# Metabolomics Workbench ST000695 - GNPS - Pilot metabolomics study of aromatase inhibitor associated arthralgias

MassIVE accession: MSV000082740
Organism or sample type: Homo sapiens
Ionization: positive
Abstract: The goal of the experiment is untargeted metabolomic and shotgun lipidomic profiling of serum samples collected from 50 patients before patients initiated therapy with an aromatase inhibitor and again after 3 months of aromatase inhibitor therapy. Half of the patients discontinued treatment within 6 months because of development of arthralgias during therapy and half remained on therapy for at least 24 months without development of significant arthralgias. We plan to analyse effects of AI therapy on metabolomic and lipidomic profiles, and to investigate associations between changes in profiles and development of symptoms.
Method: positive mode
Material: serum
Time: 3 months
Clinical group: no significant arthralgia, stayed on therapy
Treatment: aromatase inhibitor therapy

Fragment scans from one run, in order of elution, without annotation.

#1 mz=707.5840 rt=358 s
127.0083 7
184.0733 194
185.0766 106
186.0770 116
187.0807 32
188.0925 8
689.5565 12
707.5817 999

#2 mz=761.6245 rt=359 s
184.0726 230
703.5717 999
761.6204 124

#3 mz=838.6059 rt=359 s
184.0732 108
780.5511 999
838.6027 160

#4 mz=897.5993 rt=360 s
184.0731 170
703.5723 999
897.6011 171

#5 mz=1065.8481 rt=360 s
184.0734 179
542.4944 54
666.4821 128
703.5705 999
704.5813 55
725.5562 682
726.5630 31
1065.8477 353

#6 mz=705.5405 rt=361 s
184.0735 999
185.0764 318
186.0776 127
687.5685 41

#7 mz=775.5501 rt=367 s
184.0764 105
185.0780 17
526.3115 59
775.5525 999

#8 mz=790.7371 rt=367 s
184.0737 140
369.3515 999
404.3883 388
607.4706 57
731.4658 61
756.5504 51
757.5623 40
780.5562 33
781.5534 40
782.5576 36
783.5602 37
790.7304 34

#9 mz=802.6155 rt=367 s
184.0740 130
219.1749 90
220.1783 55
597.4901 35
619.4705 165
743.4584 196
744.5515 999

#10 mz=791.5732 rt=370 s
184.0732 196
185.0756 25
369.3514 235
370.3548 203
386.3755 9
387.3767 9
404.3890 87
405.3915 68
608.4740 32
650.5156 38
732.4652 31
732.5544 29
733.5529 208
757.5558 14
758.5557 15
778.5358 9
780.5514 10
781.5526 16
782.5625 255
783.5686 178
784.5742 10
791.5693 999

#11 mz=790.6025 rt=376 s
184.0731 311
369.3486 36
732.5500 999
756.5547 73
757.5493 58

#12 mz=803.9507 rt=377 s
184.0733 558
185.0759 37
782.5672 999
783.5710 964
784.5756 143

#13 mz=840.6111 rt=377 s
184.0732 119
782.5674 999
840.6204 152

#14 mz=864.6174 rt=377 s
184.0731 103
806.5665 999
864.6164 160

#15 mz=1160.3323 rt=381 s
184.0732 221
496.3365 49
597.4872 45
720.5444 32
721.4689 52
721.5464 56
732.5448 126
745.4796 38
755.5872 43
756.5417 65
758.5637 772
759.5783 31
760.5697 33
770.5643 46
780.5439 999
782.5662 874
783.5690 80
804.5414 510
806.5731 155
1160.3296 692

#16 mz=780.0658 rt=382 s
184.0731 582
185.0771 52
758.5645 683
759.5687 999
760.5689 435

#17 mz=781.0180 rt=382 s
146.9809 45
184.0731 859
185.0768 143
186.0768 68
575.4980 86
597.4840 332
721.4739 384
758.5673 448
759.5689 965
760.5729 999
761.5754 564
762.5715 99

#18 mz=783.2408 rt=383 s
125.0001 46
184.0728 999
185.0760 89

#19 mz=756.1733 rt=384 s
124.9983 42
184.0730 999
733.5619 41
734.5448 41
751.5600 41

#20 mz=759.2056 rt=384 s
86.0980 39
125.0002 80
184.0726 999
185.0752 87
756.1305 42

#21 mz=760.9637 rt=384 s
124.9999 59
184.0727 999
185.0759 512
186.0777 241
758.1274 91

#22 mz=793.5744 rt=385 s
184.0731 999
185.0766 119
652.5338 30
758.5618 291
759.5687 496
760.5716 401
761.5748 122
780.5506 32
782.5696 143
783.5642 31
784.5714 35
785.5759 52

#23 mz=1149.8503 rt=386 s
184.0733 90
758.5667 999
759.5678 504
782.5648 522
783.5641 273

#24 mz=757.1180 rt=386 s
184.0719 999
185.0773 91
186.0694 50
754.5093 100

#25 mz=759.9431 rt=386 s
86.0980 44
125.0004 102
184.0730 999
184.9624 57
185.0757 372
497.3433 33
757.1335 151

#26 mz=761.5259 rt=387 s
184.0737 999
185.0768 384
186.0783 272
187.0812 32
759.1306 41

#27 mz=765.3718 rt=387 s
184.0722 52
579.5297 98
580.5336 242
623.5024 157
624.5049 999
758.5663 44

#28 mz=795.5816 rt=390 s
184.0724 112
579.5316 999
758.5643 41
759.5601 34
778.5527 127
782.5653 76
784.5807 69
795.5750 570

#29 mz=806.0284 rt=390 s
184.0730 819
185.0760 56
622.4946 43
758.5706 64
759.5729 89
760.5685 53
783.5720 93
784.5809 790
785.5837 999
786.5873 301

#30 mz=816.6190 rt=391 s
184.0735 136
758.5663 999
816.6125 198

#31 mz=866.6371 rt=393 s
184.0733 108
808.5828 999
866.6343 155

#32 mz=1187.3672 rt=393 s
184.0733 138
746.5696 47
747.5642 32
758.5654 419
759.5726 97
760.5684 35
780.5512 61
781.5516 56
782.5673 379
783.5748 90
784.5834 519
785.5865 147
786.5878 51
796.5830 39
797.5773 45
806.5641 178
807.5630 87
808.5787 999
809.5878 143
810.5798 35
830.5596 77
831.5743 52

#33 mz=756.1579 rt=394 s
124.9966 31
184.0732 999
185.0746 42
570.5162 46
731.6101 66
747.5497 60
748.5752 34
753.5915 36

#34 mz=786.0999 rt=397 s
125.0003 46
184.0734 999
185.0767 200
783.0668 33

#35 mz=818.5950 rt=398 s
184.0736 252
185.0760 22
186.0771 9
635.5002 14
759.5737 25
760.5750 144
784.5823 167
785.5865 105
808.5799 74
809.5834 135
810.5908 123
811.5944 59
818.5983 999

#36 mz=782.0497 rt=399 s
184.0729 999
598.4855 50
758.5773 51
759.5695 131
760.5716 190
761.5723 56
761.5948 30
762.5735 33

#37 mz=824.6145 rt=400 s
184.0728 187
766.5707 999
824.6100 587

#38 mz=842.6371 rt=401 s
184.0732 108
784.5817 999
842.6340 151

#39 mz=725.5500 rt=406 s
203.1796 44
204.1823 31
266.2820 47
267.2877 39
270.2291 34
279.2676 47
280.2710 41
361.2737 819
362.2778 999
364.2607 526
365.2645 446
484.2820 66
485.2832 98
583.5092 58
584.5105 576
707.5197 80

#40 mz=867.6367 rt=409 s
184.0707 95
734.5659 59
768.5721 91
808.5932 54
809.5852 999
809.6320 40
867.6301 167

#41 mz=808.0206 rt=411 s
124.9999 31
184.0728 999
185.0748 94
624.5058 47
760.5780 160
761.5825 291
762.5921 302
763.5952 127
794.6253 31

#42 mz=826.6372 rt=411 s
184.0729 158
768.5836 999
826.6373 365

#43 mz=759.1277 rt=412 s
184.0732 999
185.0761 70

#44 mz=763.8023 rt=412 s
184.0740 999
185.0770 421
186.0780 307
187.0808 38
761.1392 45

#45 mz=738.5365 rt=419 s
133.1056 14
184.0728 10
203.1765 11
269.2289 15
280.2964 12
287.2347 9
293.2810 24
361.2711 274
378.2735 183
452.3093 20
484.2746 25
597.5174 134
720.5092 14
736.1354 25
738.5421 999

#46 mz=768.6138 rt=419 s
184.0733 999
341.3040 63
627.5319 650

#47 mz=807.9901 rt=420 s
184.0736 498
185.0764 40
786.5976 927
787.6016 999
788.6024 161

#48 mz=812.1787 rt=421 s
124.9999 40
184.0731 999
185.0763 177

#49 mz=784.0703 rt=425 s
184.0734 999
185.0767 50
761.5845 47
762.5925 47

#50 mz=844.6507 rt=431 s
184.0734 106
786.5974 999
844.6486 165

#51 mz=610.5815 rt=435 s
59.0628 161
311.2522 49
312.2621 135
313.2664 50
337.2652 24
337.2777 28
338.2765 74
339.2779 45
355.0687 38
534.5125 27
575.4901 529
593.4951 47
593.5160 39
610.5820 999

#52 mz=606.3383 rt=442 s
159.0794 56
215.1427 135
216.1461 111
223.0517 387
224.0550 189
241.0619 91
243.1738 65
271.2056 281
272.2079 343
279.1144 999
280.1178 828
297.1251 141
298.1284 138
335.1768 515
336.1809 747
343.0856 120
344.0878 99
361.0959 66
438.1314 57
494.1919 174
550.2542 263
604.3728 57

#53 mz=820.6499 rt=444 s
184.0735 685
762.5976 999

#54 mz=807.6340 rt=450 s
184.0731 60
185.0751 9
624.5670 113
748.5557 173
749.5963 5
785.6564 9
786.6052 8
788.6028 8
789.6225 11
790.6206 8
805.0530 6
807.6260 999

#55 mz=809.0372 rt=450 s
184.0734 933
264.2702 47
504.3410 44
624.5648 82
625.4999 35
625.5679 286
628.5832 54
628.6099 67
748.5475 92
749.4977 49
749.5610 345
762.5970 87
786.6256 42
786.6561 32
788.6150 999
789.6072 164
790.6557 285

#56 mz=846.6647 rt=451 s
184.0736 116
788.6138 999
846.6562 251

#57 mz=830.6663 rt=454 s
184.0734 150
772.6166 999
830.6657 443

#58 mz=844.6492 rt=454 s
184.0729 112
664.6202 31
682.6292 61
785.5405 43
786.5983 999

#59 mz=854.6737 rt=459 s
184.0731 107
796.6164 999
854.6674 281

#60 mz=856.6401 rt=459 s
184.0732 114
796.6332 30
797.6163 13
798.6260 342
856.6370 999
